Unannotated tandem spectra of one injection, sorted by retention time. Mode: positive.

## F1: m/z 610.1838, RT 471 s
[73.0114]=0.16;[147.0407]=0.09;[149.0199]=0.20;[167.0326]=0.20;[221.0660]=0.22;[239.0783]=0.45;[240.0795]=0.11;[266.9848]=0.17;[281.0373]=0.15;[284.9964]=0.51;[285.9972]=0.15;[286.9936]=0.09;[299.0489]=0.47;[300.0497]=0.14;[344.9670]=0.08;[355.0602]=1.00;[356.0610]=0.41;[357.0583]=0.22;[400.9777]=0.11;[415.0294]=0.09;[418.9883]=0.16;[419.9902]=0.08

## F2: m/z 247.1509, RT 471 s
[83.0259]=0.05;[107.0317]=0.09;[120.0525]=0.11;[124.0592]=1.00;[125.0617]=0.04;[148.0614]=0.26;[154.0479]=0.04;[165.0893]=0.12;[189.0909]=0.03

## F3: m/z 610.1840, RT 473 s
[73.0114]=0.14;[149.0200]=0.21;[167.0324]=0.20;[221.0660]=0.22;[239.0783]=0.47;[240.0789]=0.11;[266.9846]=0.16;[281.0374]=0.16;[284.9963]=0.51;[285.9970]=0.14;[286.9942]=0.08;[299.0493]=0.50;[300.0501]=0.14;[301.0477]=0.08;[344.9666]=0.09;[355.0604]=1.00;[356.0608]=0.42;[357.0581]=0.23;[400.9783]=0.12;[415.0301]=0.10;[418.9886]=0.18;[608.4190]=0.07

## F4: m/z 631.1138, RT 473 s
[73.0100]=0.06;[223.0442]=0.06;[284.9967]=0.09;[299.0492]=0.20;[355.0610]=0.10;[357.0642]=0.06;[359.0164]=0.05;[474.3175]=0.13;[475.3134]=0.14;[530.3690]=0.08;[586.4396]=0.11;[629.3699]=0.27;[629.4686]=0.07;[629.5567]=0.60;[631.1121]=1.00

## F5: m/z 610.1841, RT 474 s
[73.0115]=0.14;[147.0406]=0.08;[149.0201]=0.23;[167.0324]=0.20;[221.0662]=0.24;[239.0784]=0.45;[240.0790]=0.12;[266.9846]=0.17;[281.0377]=0.15;[284.9966]=0.51;[285.9971]=0.14;[286.9941]=0.08;[299.0493]=0.48;[300.0497]=0.14;[301.0476]=0.07;[344.9670]=0.09;[355.0602]=1.00;[356.0613]=0.40;[357.0588]=0.21;[400.9774]=0.12;[415.0298]=0.10;[418.9884]=0.17

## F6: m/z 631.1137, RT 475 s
[223.0453]=0.07;[299.0492]=0.10;[355.0605]=0.18;[474.3128]=0.11;[475.3105]=0.09;[530.3688]=0.10;[586.4424]=0.06;[629.3677]=0.21;[629.5571]=0.40;[631.1140]=1.00

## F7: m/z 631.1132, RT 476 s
[123.0111]=0.03;[167.0276]=0.04;[224.0479]=0.04;[284.9986]=0.08;[299.0522]=0.10;[355.0560]=0.04;[356.0632]=0.03;[474.3036]=0.07;[475.3061]=0.05;[587.4632]=0.04;[629.3756]=0.13;[629.4800]=0.05;[629.5583]=0.29;[631.1118]=1.00

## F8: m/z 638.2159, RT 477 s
[95.0524]=0.03;[255.2166]=0.29;[256.2189]=0.04;[283.2502]=1.00;[284.2548]=0.14;[299.0497]=0.04;[309.2637]=0.05;[311.2828]=0.37;[312.2881]=0.08;[342.2094]=0.03;[495.4347]=0.06;[635.1083]=0.14;[635.2976]=0.04;[635.4039]=0.05;[635.5009]=0.04;[636.1050]=0.05

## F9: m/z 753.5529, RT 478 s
[243.0673]=0.01;[283.2529]=0.02;[284.2523]=0.03;[296.1870]=0.01;[311.2831]=0.02;[312.2954]=0.02;[327.2842]=0.01;[370.3258]=0.01;[483.2886]=0.16;[484.2988]=0.03;[509.4591]=0.01;[511.3233]=0.07;[512.3245]=0.03;[513.3224]=0.01;[676.5865]=0.07;[677.5883]=0.04;[750.4034]=0.02;[750.5677]=0.01;[753.5532]=1.00

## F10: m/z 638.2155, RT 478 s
[255.2147]=0.29;[256.2198]=0.07;[283.2498]=1.00;[284.2516]=0.09;[311.2825]=0.32;[312.2845]=0.15;[635.1108]=0.16;[635.2948]=0.08;[636.1075]=0.07

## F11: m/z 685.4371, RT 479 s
[683.4017]=0.01;[685.4368]=1.00

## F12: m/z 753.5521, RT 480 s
[94.0332]=0.01;[198.9533]=0.01;[283.2514]=0.04;[284.2512]=0.03;[285.2520]=0.01;[299.2430]=0.03;[311.2834]=0.05;[312.2874]=0.02;[327.2767]=0.02;[359.0185]=0.01;[483.2885]=0.19;[484.2922]=0.05;[495.2606]=0.02;[509.4540]=0.01;[511.3244]=0.08;[512.3263]=0.02;[551.3259]=0.01;[607.4028]=0.01;[676.5850]=0.10;[677.5837]=0.02;[750.4191]=0.01;[753.5521]=1.00

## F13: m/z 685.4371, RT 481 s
[685.4371]=1.00

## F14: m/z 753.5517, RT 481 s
[167.0317]=0.03;[239.0785]=0.03;[283.2492]=0.17;[284.2546]=0.07;[285.2567]=0.03;[299.0471]=0.04;[299.2441]=0.04;[311.2857]=0.04;[312.2854]=0.07;[327.2765]=0.04;[483.2870]=0.17;[484.2939]=0.07;[495.2642]=0.02;[511.3223]=0.13;[512.3292]=0.03;[551.3256]=0.07;[607.3887]=0.03;[676.5852]=0.17;[677.5890]=0.04;[750.5061]=0.02;[750.5928]=0.03;[753.5515]=1.00

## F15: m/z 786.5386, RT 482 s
[105.0394]=0.43;[106.0413]=0.03;[122.0686]=0.49;[123.0690]=0.04;[124.0110]=0.08;[124.0590]=1.00;[125.0616]=0.08;[311.2834]=0.03;[439.1972]=0.09;[440.2025]=0.03;[495.2626]=0.58;[496.2657]=0.13;[497.2698]=0.05;[551.3248]=0.65;[552.3298]=0.25;[553.3325]=0.05;[607.3904]=0.65;[608.3926]=0.26;[609.3970]=0.04;[663.4566]=0.36;[664.4571]=0.23;[783.1959]=0.05

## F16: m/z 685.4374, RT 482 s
[685.4376]=1.00

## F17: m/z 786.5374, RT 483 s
[105.0392]=0.37;[122.0689]=0.37;[123.0695]=0.06;[124.0107]=0.14;[124.0590]=1.00;[125.0422]=0.03;[125.0626]=0.13;[355.0607]=0.04;[439.2004]=0.12;[440.2005]=0.03;[495.2628]=0.59;[496.2645]=0.15;[551.3275]=0.72;[552.3301]=0.26;[553.3298]=0.07;[607.3886]=0.75;[608.3962]=0.34;[609.4014]=0.07;[663.4548]=0.42;[664.4570]=0.30;[665.4584]=0.06;[783.2098]=0.04

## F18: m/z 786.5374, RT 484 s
[105.0392]=0.31;[106.0423]=0.10;[122.0679]=0.46;[123.0680]=0.05;[124.0107]=0.07;[124.0591]=1.00;[125.0598]=0.10;[355.0590]=0.04;[439.1955]=0.10;[495.2607]=0.65;[496.2638]=0.21;[551.3246]=0.76;[552.3282]=0.18;[553.3351]=0.09;[607.3912]=0.74;[608.3947]=0.34;[609.3898]=0.08;[663.4556]=0.48;[664.4549]=0.27;[665.4626]=0.07;[783.1976]=0.04;[784.1921]=0.05

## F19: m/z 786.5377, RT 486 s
[105.0395]=0.36;[106.0427]=0.05;[122.0685]=0.39;[123.0684]=0.04;[124.0114]=0.04;[124.0590]=1.00;[125.0428]=0.03;[125.0620]=0.11;[439.1934]=0.08;[495.2624]=0.50;[496.2661]=0.20;[497.2736]=0.03;[551.3267]=0.70;[552.3283]=0.28;[553.3352]=0.05;[607.3904]=0.58;[608.3921]=0.26;[609.3956]=0.08;[663.4524]=0.43;[664.4544]=0.22;[665.4641]=0.03;[784.1243]=0.02

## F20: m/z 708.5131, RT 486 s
[223.0471]=0.03;[439.1949]=0.17;[440.2028]=0.07;[495.2616]=0.83;[496.2657]=0.30;[497.2789]=0.06;[551.3267]=1.00;[552.3307]=0.39;[553.3358]=0.06;[607.3890]=0.89;[608.3953]=0.34;[609.3945]=0.07;[663.4539]=0.72;[664.4598]=0.25;[665.4617]=0.08;[666.4542]=0.04;[705.3754]=0.03;[705.4359]=0.04;[705.5055]=0.02;[708.5143]=0.02

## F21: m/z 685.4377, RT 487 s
[685.4373]=1.00

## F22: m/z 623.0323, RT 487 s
[125.9643]=0.05;[269.9218]=0.06;[289.9315]=0.10;[290.9144]=0.04;[329.9468]=0.04;[331.9434]=0.10;[333.9382]=0.04;[351.9507]=0.10;[353.9461]=0.04;[393.9632]=0.21;[395.9621]=0.04;[413.9698]=0.16;[415.9647]=0.12;[455.9825]=0.18;[457.9787]=0.07;[475.9883]=0.23;[477.9859]=0.35;[540.0035]=1.00;[541.0043]=0.09;[558.0147]=0.33;[559.0183]=0.04;[623.0309]=0.85

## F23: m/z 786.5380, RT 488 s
[105.0395]=0.24;[122.0683]=0.35;[123.0700]=0.03;[124.0116]=0.06;[124.0588]=1.00;[125.0448]=0.03;[125.0621]=0.08;[439.1971]=0.08;[440.2008]=0.04;[495.2639]=0.45;[496.2657]=0.15;[497.2660]=0.04;[551.3253]=0.53;[552.3290]=0.24;[553.3384]=0.05;[607.3906]=0.55;[608.3915]=0.33;[609.3919]=0.04;[663.4535]=0.46;[664.4574]=0.20;[665.4564]=0.04;[783.1901]=0.02

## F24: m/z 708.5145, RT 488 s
[363.1631]=0.04;[383.1279]=0.04;[439.1975]=0.20;[440.1961]=0.04;[495.2618]=0.92;[496.2663]=0.32;[497.2722]=0.06;[551.3273]=1.00;[552.3296]=0.49;[553.3343]=0.07;[607.3902]=0.87;[608.3920]=0.35;[609.3998]=0.07;[610.4037]=0.02;[663.4550]=0.58;[664.4592]=0.28;[665.4606]=0.08;[705.4257]=0.02;[708.5139]=0.03

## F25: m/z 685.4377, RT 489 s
[685.4373]=1.00

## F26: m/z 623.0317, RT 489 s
[287.9345]=0.04;[289.9294]=0.08;[290.9120]=0.05;[291.9257]=0.05;[309.9376]=0.04;[331.9439]=0.12;[333.9399]=0.04;[351.9514]=0.09;[353.9443]=0.05;[373.9549]=0.04;[393.9635]=0.25;[413.9713]=0.14;[415.9662]=0.13;[455.9837]=0.21;[457.9787]=0.06;[475.9882]=0.24;[477.9849]=0.40;[478.9873]=0.04;[540.0034]=1.00;[541.0043]=0.11;[558.0156]=0.33;[623.0322]=0.91

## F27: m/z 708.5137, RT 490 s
[383.1291]=0.02;[439.2002]=0.23;[440.1987]=0.06;[495.2625]=0.88;[496.2650]=0.25;[497.2773]=0.05;[537.4770]=0.04;[551.3265]=0.98;[552.3275]=0.35;[553.3324]=0.07;[554.3339]=0.02;[607.3892]=1.00;[608.3934]=0.38;[609.3959]=0.08;[610.4110]=0.02;[647.4247]=0.02;[663.4540]=0.58;[664.4597]=0.29;[665.4548]=0.08;[687.4714]=0.03;[705.3439]=0.02

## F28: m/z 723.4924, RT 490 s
[439.1980]=0.03;[495.2619]=0.14;[496.2650]=0.03;[551.3256]=0.12;[552.3297]=0.04;[607.3904]=0.11;[608.3936]=0.03;[609.3997]=0.01;[663.4535]=0.05;[664.4599]=0.02;[685.4372]=1.00;[686.4412]=0.34;[687.4441]=0.06;[703.4493]=0.01

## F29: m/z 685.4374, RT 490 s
[685.4371]=1.00

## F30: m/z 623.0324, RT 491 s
[269.9233]=0.06;[289.9297]=0.07;[291.9258]=0.05;[329.9460]=0.04;[331.9436]=0.11;[333.9381]=0.04;[351.9502]=0.08;[353.9461]=0.05;[373.9581]=0.04;[393.9642]=0.22;[395.9587]=0.05;[413.9688]=0.15;[415.9654]=0.15;[455.9825]=0.18;[457.9783]=0.08;[475.9893]=0.21;[477.9852]=0.40;[478.9843]=0.04;[540.0041]=1.00;[541.0075]=0.10;[558.0150]=0.32;[623.0314]=0.80

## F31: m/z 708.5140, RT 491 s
[307.0997]=0.02;[353.2609]=0.02;[363.1693]=0.03;[383.1389]=0.04;[439.1981]=0.25;[440.2119]=0.04;[441.2030]=0.02;[495.2618]=0.95;[496.2663]=0.36;[497.2698]=0.08;[551.3282]=1.00;[552.3293]=0.36;[553.3342]=0.07;[607.3918]=0.81;[608.3933]=0.34;[609.3942]=0.10;[663.4521]=0.58;[664.4595]=0.38;[665.4659]=0.04;[687.4686]=0.02;[705.3876]=0.03;[708.5073]=0.02

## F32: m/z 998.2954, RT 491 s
[223.0462]=0.18;[225.0256]=0.07;[281.0381]=0.08;[284.9950]=0.11;[297.0699]=0.08;[299.0495]=0.36;[300.0512]=0.09;[341.0092]=0.08;[355.0606]=1.00;[356.0612]=0.34;[357.0579]=0.23;[359.0186]=0.38;[360.0202]=0.10;[361.0183]=0.07;[371.0927]=0.46;[372.0940]=0.18;[373.0895]=0.12;[429.0822]=0.35;[430.0821]=0.19;[431.0829]=0.10;[445.1149]=0.16;[503.1031]=0.07

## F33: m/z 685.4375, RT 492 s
[685.4373]=1.00

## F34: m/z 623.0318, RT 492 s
[125.9639]=0.05;[245.9217]=0.04;[269.9242]=0.04;[287.9343]=0.04;[289.9309]=0.06;[290.9155]=0.04;[331.9438]=0.12;[333.9384]=0.05;[351.9516]=0.07;[353.9455]=0.04;[373.9574]=0.04;[393.9638]=0.19;[413.9704]=0.16;[415.9665]=0.12;[455.9830]=0.19;[457.9776]=0.05;[475.9885]=0.20;[477.9855]=0.37;[540.0038]=1.00;[541.0043]=0.09;[558.0145]=0.34;[623.0324]=0.89

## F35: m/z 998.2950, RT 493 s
[223.0455]=0.13;[225.0254]=0.09;[281.0369]=0.08;[284.9977]=0.16;[297.0699]=0.08;[299.0498]=0.36;[300.0499]=0.10;[341.0080]=0.08;[355.0602]=1.00;[356.0619]=0.37;[357.0577]=0.21;[359.0197]=0.37;[360.0212]=0.11;[361.0178]=0.06;[371.0927]=0.43;[372.0927]=0.17;[373.0864]=0.13;[429.0828]=0.35;[430.0820]=0.15;[431.0813]=0.12;[445.1136]=0.15;[446.1152]=0.07

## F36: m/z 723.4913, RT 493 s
[439.1988]=0.03;[495.2625]=0.11;[496.2650]=0.03;[551.3258]=0.10;[552.3284]=0.04;[607.3903]=0.08;[608.3925]=0.03;[663.4556]=0.05;[664.4585]=0.02;[685.4374]=1.00;[686.4410]=0.34;[687.4412]=0.06;[703.4476]=0.01

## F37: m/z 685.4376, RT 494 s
[685.4373]=1.00

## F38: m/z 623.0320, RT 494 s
[269.9226]=0.04;[287.9331]=0.05;[289.9309]=0.08;[290.9132]=0.04;[291.9240]=0.04;[329.9477]=0.04;[331.9423]=0.13;[351.9509]=0.08;[353.9460]=0.04;[373.9557]=0.05;[393.9635]=0.23;[395.9586]=0.04;[413.9701]=0.15;[415.9659]=0.13;[455.9835]=0.16;[457.9739]=0.07;[475.9885]=0.27;[477.9845]=0.40;[540.0039]=1.00;[541.0080]=0.09;[558.0153]=0.34;[623.0320]=0.87

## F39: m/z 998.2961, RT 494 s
[167.0326]=0.07;[223.0453]=0.14;[225.0266]=0.06;[239.0774]=0.06;[281.0367]=0.10;[284.9957]=0.14;[299.0488]=0.37;[300.0504]=0.08;[341.0077]=0.09;[355.0604]=1.00;[356.0608]=0.35;[357.0591]=0.20;[359.0192]=0.37;[360.0192]=0.11;[361.0165]=0.08;[371.0919]=0.43;[372.0927]=0.16;[373.0889]=0.10;[429.0824]=0.33;[430.0836]=0.14;[431.0828]=0.09;[445.1128]=0.16

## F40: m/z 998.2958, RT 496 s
[167.0327]=0.07;[223.0460]=0.14;[239.0776]=0.06;[281.0356]=0.10;[284.9961]=0.15;[297.0704]=0.08;[299.0491]=0.37;[300.0485]=0.10;[341.0078]=0.10;[355.0607]=1.00;[356.0605]=0.34;[357.0587]=0.20;[359.0198]=0.38;[360.0191]=0.12;[361.0161]=0.09;[371.0929]=0.45;[372.0928]=0.16;[373.0877]=0.11;[429.0825]=0.32;[430.0824]=0.13;[431.0797]=0.09;[445.1129]=0.17

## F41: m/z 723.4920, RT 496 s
[439.1972]=0.02;[495.2624]=0.13;[496.2649]=0.03;[551.3271]=0.13;[552.3294]=0.05;[607.3901]=0.10;[608.3930]=0.04;[663.4528]=0.06;[664.4564]=0.03;[685.4377]=1.00;[686.4407]=0.33;[687.4448]=0.05;[703.4474]=0.01

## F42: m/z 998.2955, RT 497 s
[223.0456]=0.18;[225.0264]=0.08;[281.0381]=0.08;[284.9965]=0.15;[299.0492]=0.37;[300.0497]=0.10;[341.0084]=0.10;[355.0604]=1.00;[356.0608]=0.38;[357.0589]=0.21;[359.0190]=0.39;[360.0205]=0.12;[361.0183]=0.08;[371.0924]=0.49;[372.0930]=0.16;[373.0880]=0.12;[415.0288]=0.07;[429.0822]=0.37;[430.0832]=0.15;[431.0812]=0.09;[445.1140]=0.16;[503.1039]=0.07

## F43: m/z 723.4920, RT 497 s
[439.1980]=0.03;[495.2620]=0.14;[496.2659]=0.03;[551.3265]=0.14;[552.3301]=0.05;[607.3905]=0.12;[608.3945]=0.04;[663.4557]=0.05;[664.4583]=0.03;[685.4376]=1.00;[686.4409]=0.34;[687.4443]=0.05

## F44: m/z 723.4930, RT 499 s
[439.1964]=0.03;[495.2622]=0.14;[496.2664]=0.04;[551.3264]=0.12;[552.3294]=0.05;[553.3314]=0.01;[607.3912]=0.11;[608.3940]=0.04;[609.3967]=0.01;[663.4549]=0.06;[664.4590]=0.03;[685.4365]=1.00;[686.4409]=0.32;[687.4438]=0.06;[703.4507]=0.01

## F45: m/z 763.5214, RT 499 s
[98.0408]=0.05;[101.0400]=1.00;[102.0430]=0.09;[102.0970]=0.19;[297.2679]=0.05;[439.1974]=0.06;[495.2636]=0.23;[496.2736]=0.05;[551.3232]=0.35;[552.3306]=0.08;[553.3240]=0.06;[607.3901]=0.29;[608.3798]=0.08;[663.4497]=0.12;[664.3182]=0.05;[664.4628]=0.09;[665.3305]=0.04

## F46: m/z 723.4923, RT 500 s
[439.1982]=0.03;[495.2622]=0.14;[496.2651]=0.04;[551.3264]=0.14;[552.3303]=0.05;[553.3343]=0.01;[607.3898]=0.10;[608.3929]=0.04;[609.3979]=0.01;[663.4551]=0.06;[664.4579]=0.03;[685.4370]=1.00;[686.4400]=0.33;[687.4414]=0.06;[703.4494]=0.01

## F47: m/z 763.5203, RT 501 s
[100.0426]=0.04;[101.0399]=1.00;[102.0980]=0.12;[439.1968]=0.08;[495.2628]=0.26;[496.2665]=0.08;[523.4677]=0.05;[551.3277]=0.31;[552.3233]=0.07;[607.3901]=0.23;[608.3931]=0.12;[663.4515]=0.10;[664.4570]=0.06

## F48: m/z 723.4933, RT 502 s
[439.1968]=0.03;[495.2621]=0.14;[496.2659]=0.04;[551.3260]=0.14;[552.3295]=0.04;[607.3913]=0.10;[608.3937]=0.05;[663.4549]=0.06;[664.4582]=0.03;[665.4600]=0.01;[685.4376]=1.00;[686.4412]=0.35;[687.4451]=0.06;[703.4487]=0.01

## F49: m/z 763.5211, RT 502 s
[98.0409]=0.03;[101.0399]=1.00;[102.0416]=0.03;[102.0969]=0.19;[104.0403]=0.03;[171.9592]=0.03;[439.1879]=0.03;[495.2611]=0.20;[496.2633]=0.08;[551.3276]=0.24;[552.3416]=0.05;[607.3922]=0.25;[608.3917]=0.08;[663.4570]=0.12;[664.4738]=0.03

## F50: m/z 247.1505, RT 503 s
[65.9962]=0.03;[83.0274]=0.04;[107.0306]=0.09;[124.0591]=1.00;[125.0619]=0.02;[148.0611]=0.24;[154.0499]=0.06;[165.0896]=0.12

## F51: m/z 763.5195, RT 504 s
[60.0076]=0.04;[101.0402]=1.00;[102.0420]=0.04;[102.0964]=0.27;[439.1979]=0.07;[495.2643]=0.27;[496.2679]=0.08;[551.3254]=0.25;[552.3265]=0.09;[607.3883]=0.29;[608.3932]=0.13;[663.4536]=0.12;[664.3210]=0.04;[664.4598]=0.07;[665.4531]=0.03

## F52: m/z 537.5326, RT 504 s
[254.2290]=0.02;[281.2799]=0.14;[282.2652]=1.00;[283.2688]=0.24;[284.2741]=0.06;[299.2941]=0.18;[300.2957]=0.04;[301.3044]=0.02;[311.2823]=0.03;[535.3124]=0.02;[537.5370]=0.03

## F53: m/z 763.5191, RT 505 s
[100.0436]=0.04;[100.0833]=0.07;[101.0400]=1.00;[102.0456]=0.13;[102.0975]=0.22;[495.2626]=0.23;[496.2616]=0.07;[497.2710]=0.05;[551.3256]=0.30;[552.3265]=0.10;[607.3930]=0.28;[608.3917]=0.12;[663.4553]=0.22;[664.3174]=0.11;[664.4612]=0.06;[761.5892]=0.04

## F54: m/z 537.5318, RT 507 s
[281.2820]=0.12;[282.2650]=1.00;[283.2694]=0.26;[284.2779]=0.04;[299.2918]=0.10;[300.2923]=0.02;[535.3351]=0.02

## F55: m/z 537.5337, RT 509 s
[95.0529]=0.02;[193.0630]=0.02;[256.2487]=0.04;[280.2497]=0.03;[281.2820]=0.22;[282.2658]=1.00;[283.2684]=0.24;[284.2740]=0.03;[299.2924]=0.11;[300.2952]=0.04;[311.2866]=0.02;[537.5271]=0.02

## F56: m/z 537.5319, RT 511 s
[254.2306]=0.02;[256.2522]=0.02;[281.2829]=0.11;[282.2654]=1.00;[283.2711]=0.20;[284.2746]=0.04;[295.1325]=0.02;[299.2954]=0.15;[300.2956]=0.03;[311.2798]=0.02

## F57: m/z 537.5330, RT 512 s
[256.2505]=0.04;[280.2485]=0.01;[281.2805]=0.18;[282.2656]=1.00;[283.2690]=0.24;[284.2795]=0.05;[299.2929]=0.19;[300.2925]=0.04;[311.2873]=0.02

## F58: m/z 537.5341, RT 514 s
[158.9385]=0.02;[254.2326]=0.01;[256.2437]=0.02;[280.2520]=0.01;[281.2805]=0.11;[282.2666]=1.00;[283.2692]=0.16;[284.2732]=0.04;[299.2938]=0.16;[300.2979]=0.06;[310.2958]=0.02;[311.2816]=0.01;[535.3170]=0.03

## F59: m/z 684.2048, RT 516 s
[73.0117]=0.12;[149.0201]=0.18;[167.0325]=0.19;[221.0662]=0.22;[225.0254]=0.35;[239.0779]=0.42;[240.0802]=0.09;[284.9964]=0.22;[299.0486]=0.25;[300.0509]=0.08;[341.0077]=0.31;[342.0091]=0.09;[355.0599]=0.48;[356.0608]=0.19;[357.0589]=0.09;[359.0197]=1.00;[360.0204]=0.30;[361.0172]=0.20;[418.9889]=0.09;[429.0827]=0.44;[430.0836]=0.20;[431.0801]=0.12

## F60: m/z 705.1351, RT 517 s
[194.9813]=0.27;[196.9771]=0.06;[285.0023]=0.06;[439.2005]=0.10;[495.2622]=0.29;[496.2662]=0.07;[509.4543]=0.05;[551.3287]=0.20;[552.3416]=0.07;[607.3883]=0.22;[608.4072]=0.05;[703.4293]=0.57;[705.1335]=1.00

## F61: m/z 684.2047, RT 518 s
[73.0116]=0.12;[149.0204]=0.18;[167.0324]=0.22;[221.0665]=0.19;[225.0250]=0.39;[239.0779]=0.42;[240.0798]=0.11;[284.9965]=0.22;[299.0497]=0.24;[300.0505]=0.08;[341.0078]=0.26;[342.0081]=0.09;[355.0603]=0.50;[356.0607]=0.18;[357.0591]=0.10;[359.0197]=1.00;[360.0198]=0.33;[361.0178]=0.18;[418.9897]=0.09;[429.0824]=0.42;[430.0825]=0.18;[431.0798]=0.11

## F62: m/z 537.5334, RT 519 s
[254.2311]=0.02;[256.2486]=0.02;[281.2828]=0.15;[282.2654]=1.00;[283.2695]=0.23;[284.2738]=0.02;[299.2925]=0.15;[300.2963]=0.03;[311.2863]=0.01;[537.5342]=0.02

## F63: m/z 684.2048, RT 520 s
[73.0120]=0.09;[149.0195]=0.19;[167.0321]=0.22;[221.0661]=0.19;[225.0256]=0.35;[239.0777]=0.44;[240.0785]=0.10;[281.0375]=0.08;[284.9960]=0.24;[299.0486]=0.28;[341.0068]=0.28;[342.0077]=0.10;[355.0605]=0.43;[356.0606]=0.16;[357.0580]=0.10;[359.0192]=1.00;[360.0197]=0.38;[361.0171]=0.18;[418.9899]=0.11;[429.0817]=0.37;[430.0838]=0.15;[431.0820]=0.11

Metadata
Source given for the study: Skin microbe isolates
Acquired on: impact HD
Extract: SPE HLB, 100% MeOH elution
Setting: human skin isolate
Material: culture extract of skin isolate
Medium: TSB
Study: Human Skin Microbiome Isolates
Repository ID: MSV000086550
